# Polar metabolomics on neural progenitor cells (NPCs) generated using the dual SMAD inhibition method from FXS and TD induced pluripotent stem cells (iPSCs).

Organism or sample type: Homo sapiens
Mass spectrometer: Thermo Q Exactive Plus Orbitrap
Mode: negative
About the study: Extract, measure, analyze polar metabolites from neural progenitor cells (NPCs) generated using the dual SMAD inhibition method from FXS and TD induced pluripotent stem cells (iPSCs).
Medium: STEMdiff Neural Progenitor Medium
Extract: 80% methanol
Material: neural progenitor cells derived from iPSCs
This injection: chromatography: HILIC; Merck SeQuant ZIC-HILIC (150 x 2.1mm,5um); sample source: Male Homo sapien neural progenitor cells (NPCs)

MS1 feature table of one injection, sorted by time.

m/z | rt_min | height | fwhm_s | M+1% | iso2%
315.096 | 8.84 | 3.2e5 | 8 | 14 | -
133.026 | 8.84 | 2.1e5 | 7 | - | -
93.044 | 8.84 | 1.5e5 | 24 | - | -
287.050 | 8.85 | 5.2e5 | 7 | 9 | -
520.145 | 8.85 | 1.4e5 | 7 | 12 | -
300.049 | 8.86 | 6.8e5 | 12 | - | -
162.040 | 8.86 | 5.7e5 | 14 | - | -
80.964 | 8.86 | 5.5e5 | 14 | - | -
213.089 | 8.86 | 5.0e5 | 47 | - | -
154.011 | 8.86 | 4.0e5 | 10 | - | -
117.020 | 8.86 | 3.7e5 | 10 | - | -
156.056 | 8.86 | 3.4e5 | 27 | - | -
117.044 | 8.86 | 2.1e5 | 21 | - | -
213.078 | 8.86 | 2.1e5 | 44 | - | -
115.029 | 8.86 | 2.0e5 | 21 | - | -
218.104 | 8.86 | 2.0e5 | 21 | - | -
219.088 | 8.86 | 1.9e5 | 16 | - | -
144.019 | 8.86 | 1.8e5 | 8 | - | -
118.003 | 8.86 | 1.7e5 | 7 | - | -
337.078 | 8.87 | 2.2e5 | 8 | 11 | -
272.054 | 8.89 | 2.3e5 | 10 | - | -
354.072 | 8.89 | 2.0e5 | 8 | - | -
215.067 | 8.89 | 1.9e5 | 11 | - | -
118.050 | 8.89 | 1.3e5 | 34 | - | -
229.011 | 8.91 | 1.7e5 | 10 | - | -
334.126 | 8.92 | 7.7e5 | 8 | 13 | -
114.018 | 8.94 | 9.9e5 | 7 | - | -
154.061 | 8.94 | 7.0e5 | 40 | - | -
210.078 | 8.94 | 5.4e5 | 47 | - | -
203.093 | 8.94 | 3.7e5 | 38 | - | -
135.066 | 8.94 | 3.5e5 | 50 | - | -
158.071 | 8.94 | 3.1e5 | 50 | - | -
217.083 | 8.94 | 2.5e5 | 8 | - | -
195.050 | 8.94 | 2.4e5 | 18 | - | -
149.035 | 8.94 | 2.3e5 | 8 | - | -
141.029 | 8.94 | 1.9e5 | 11 | - | -
158.054 | 8.94 | 1.9e5 | 20 | - | -
153.066 | 8.94 | 1.7e5 | 23 | - | -
132.038 | 8.94 | 1.7e5 | 14 | - | -
99.055 | 8.94 | 1.6e5 | 31 | - | -
269.089 | 8.94 | 1.6e5 | 8 | - | -
137.071 | 8.94 | 1.5e5 | 38 | - | -
167.056 | 8.94 | 1.4e5 | 8 | - | -
127.014 | 8.94 | 1.3e5 | 6 | - | -
308.099 | 8.96 | 5.3e5 | 7 | 12 | -
236.077 | 8.96 | 3.1e5 | 9 | - | -
90.970 | 8.96 | 2.2e5 | 41 | - | -
220.083 | 8.96 | 1.5e5 | 4 | - | -
247.094 | 8.96 | 1.3e5 | 12 | - | -
123.066 | 8.96 | 1.3e5 | 14 | - | -
468.129 | 8.96 | 1.1e6 | 7 | 17 | 3
304.061 | 8.96 | 1.7e5 | 9 | - | -
362.032 | 8.96 | 1.3e5 | 7 | - | -
273.038 | 8.98 | 3.7e5 | 18 | - | -
346.056 | 8.98 | 2.3e5 | 12 | - | -
448.004 | 8.98 | 1.7e5 | 10 | - | -
259.022 | 8.99 | 6.5e5 | 10 | 22 | 5
415.077 | 8.99 | 1.7e5 | 9 | - | -
466.002 | 8.99 | 1.5e5 | 13 | 20 | -
130.086 | 9.01 | 9.5e5 | 141 | - | -
192.066 | 9.01 | 1.8e5 | 9 | - | -
504.000 | 9.01 | 1.7e5 | 7 | - | -
170.996 | 9.01 | 1.5e5 | 16 | - | -
393.095 | 9.01 | 3.0e5 | 9 | 11 | -
429.058 | 9.03 | 1.1e6 | 10 | 16 | 2
94.003 | 9.03 | 6.1e5 | 16 | - | -
182.046 | 9.03 | 2.2e5 | 7 | - | -
126.030 | 9.03 | 2.1e5 | 40 | - | -
113.042 | 9.03 | 1.8e5 | 24 | - | -
143.035 | 9.03 | 1.5e5 | 7 | - | -
328.981 | 9.03 | 1.4e5 | 11 | 13 | -
637.058 | 9.03 | 1.4e5 | 7 | - | -
517.112 | 9.03 | 1.4e5 | 10 | - | -
220.083 | 9.03 | 1.3e5 | 7 | - | -
191.996 | 9.03 | 1.3e5 | 7 | - | -
124.014 | 9.03 | 1.3e5 | 13 | - | -
604.131 | 9.03 | 3.6e5 | 7 | 20 | -
288.006 | 9.03 | 1.9e5 | 10 | - | -
192.017 | 9.05 | 8.4e5 | 10 | - | -
323.029 | 9.05 | 8.3e5 | 10 | - | -
157.013 | 9.05 | 5.6e5 | 11 | - | -
113.023 | 9.05 | 5.3e5 | 14 | - | -
487.100 | 9.05 | 4.4e5 | 10 | 17 | -
120.980 | 9.05 | 3.8e5 | 10 | - | -
278.998 | 9.05 | 2.2e5 | 9 | - | -
211.025 | 9.05 | 1.4e5 | 9 | - | -
176.935 | 9.05 | 1.3e5 | 7 | - | -
632.100 | 9.06 | 3.1e5 | 7 | 15 | -
443.047 | 9.06 | 3.0e5 | 8 | - | -
289.995 | 9.06 | 2.0e5 | 7 | - | -
231.998 | 9.06 | 1.5e5 | 9 | - | -
654.082 | 9.06 | 1.4e5 | 9 | - | -
232.010 | 9.08 | 5.8e5 | 13 | - | -
130.061 | 9.08 | 2.6e5 | 10 | - | -
684.051 | 9.08 | 2.1e5 | 10 | - | -
839.094 | 9.08 | 1.7e5 | 11 | - | -
313.044 | 9.08 | 1.6e5 | 10 | - | -
356.976 | 9.08 | 1.5e5 | 10 | - | -
493.027 | 9.08 | 1.3e5 | 9 | - | -
152.082 | 9.08 | 1.3e5 | 23 | - | -
